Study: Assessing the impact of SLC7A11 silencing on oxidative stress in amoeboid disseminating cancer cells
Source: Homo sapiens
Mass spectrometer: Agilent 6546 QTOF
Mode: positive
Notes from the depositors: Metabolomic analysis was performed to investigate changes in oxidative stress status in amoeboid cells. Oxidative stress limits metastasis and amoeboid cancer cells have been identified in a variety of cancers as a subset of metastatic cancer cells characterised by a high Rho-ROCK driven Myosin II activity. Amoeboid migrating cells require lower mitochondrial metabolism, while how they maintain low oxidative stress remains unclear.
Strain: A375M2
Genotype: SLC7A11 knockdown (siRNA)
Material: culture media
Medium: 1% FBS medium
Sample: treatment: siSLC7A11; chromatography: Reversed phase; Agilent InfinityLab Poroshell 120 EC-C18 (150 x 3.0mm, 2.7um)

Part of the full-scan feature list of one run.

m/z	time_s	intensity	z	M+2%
431.066	232	2.5e4	1	-
140.067	232	1.4e4	-	-
570.126	232	6.8e3	1	-
238.035	232	6.5e3	-	-
339.988	232	6.3e3	-	-
567.041	233	8.7e3	-	-
160.061	233	7.0e3	-	-
365.103	234	7.1e3	-	-
136.047	234	6.1e3	-	-
158.995	237	6.1e3	-	-
144.047	238	2.6e4	-	-
292.006	238	1.2e4	-	-
427.980	238	8.1e3	1	-
333.009	239	1.0e4	-	-
158.962	241	1.1e4	-	-
104.106	243	3.1e4	-	-
126.127	245	7.8e3	-	-
152.946	245	6.4e3	-	-
922.004	247	7.1e3	1	-
218.939	248	6.0e3	-	-
257.977	249	1.9e4	-	-
192.031	249	1.1e4	-	-
235.995	249	9.5e3	-	-
110.975	249	9.4e3	-	-
158.017	249	7.9e3	-	-
685.108	250	3.5e4	1	-
316.122	250	3.2e4	-	-
128.985	250	2.1e4	-	-
199.106	250	1.8e4	-	-
366.085	250	1.4e4	-	-
167.091	250	1.0e4	-	-
701.075	250	1.0e4	-	-
310.107	250	8.8e3	-	-
344.103	250	8.3e3	-	-
112.075	250	7.5e3	-	-
581.119	250	7.0e3	-	-
314.083	250	6.8e3	-	-
235.118	251	3.9e4	1	-
181.096	251	2.2e4	1	-
569.181	251	1.8e4	-	-
1281.281	251	1.8e4	-	-
679.188	251	1.7e4	1	-
362.194	251	1.6e4	-	-
286.174	251	1.3e4	1	-
559.138	251	1.3e4	-	-
262.127	251	1.1e4	-	-
701.169	251	1.0e4	-	-
623.134	251	9.1e3	-	-
254.149	251	8.2e3	-	-
352.160	251	7.4e3	-	-
158.116	251	7.1e3	-	-
102.127	251	6.5e3	-	-
1283.280	251	5.9e3	-	-
150.055	252	2.9e4	1	-
204.122	252	2.2e4	-	-
890.314	252	2.1e4	1	-
258.143	252	9.6e3	-	-
274.090	252	7.5e3	-	-
104.052	253	3.8e4	1	12
1248.309	253	2.0e4	2	-
1237.820	253	2.0e4	1	-
1249.306	253	1.4e4	1	-
1236.317	253	1.4e4	-	-
1546.398	253	8.9e3	1	55
1259.800	253	8.0e3	1	-
849.136	253	7.0e3	1	-
1557.386	253	6.8e3	2	-
105.000	253	6.5e3	-	-
1547.894	253	6.3e3	-	-
423.005	254	1.1e4	-	-
248.061	254	1.0e4	-	-
199.070	254	8.2e3	-	-
1282.284	254	7.5e3	-	-
110.059	254	6.6e3	-	-
319.138	254	6.6e3	-	-
278.570	254	6.5e3	-	-
600.151	254	5.7e3	-	-
140.016	254	5.6e3	-	-
412.086	255	3.9e4	1	13
311.093	255	3.5e4	1	-
541.128	255	3.3e4	1	16
231.042	255	3.2e4	-	-
229.153	255	2.4e4	1	-
238.023	255	2.1e4	-	-
640.144	255	2.0e4	-	-
215.015	255	1.9e4	-	-
473.093	255	1.6e4	-	-
202.179	255	1.5e4	-	-
153.081	255	1.4e4	-	-
1275.266	255	1.1e4	1	37
616.159	255	1.1e4	1	-
472.111	255	1.0e4	-	-
233.058	255	9.9e3	-	-
142.031	255	9.5e3	-	-
165.024	255	9.2e3	-	-
309.077	255	9.1e3	-	-
133.053	255	8.7e3	-	-
384.091	255	8.1e3	-	-
294.066	255	7.2e3	-	-
260.079	255	6.1e3	-	-
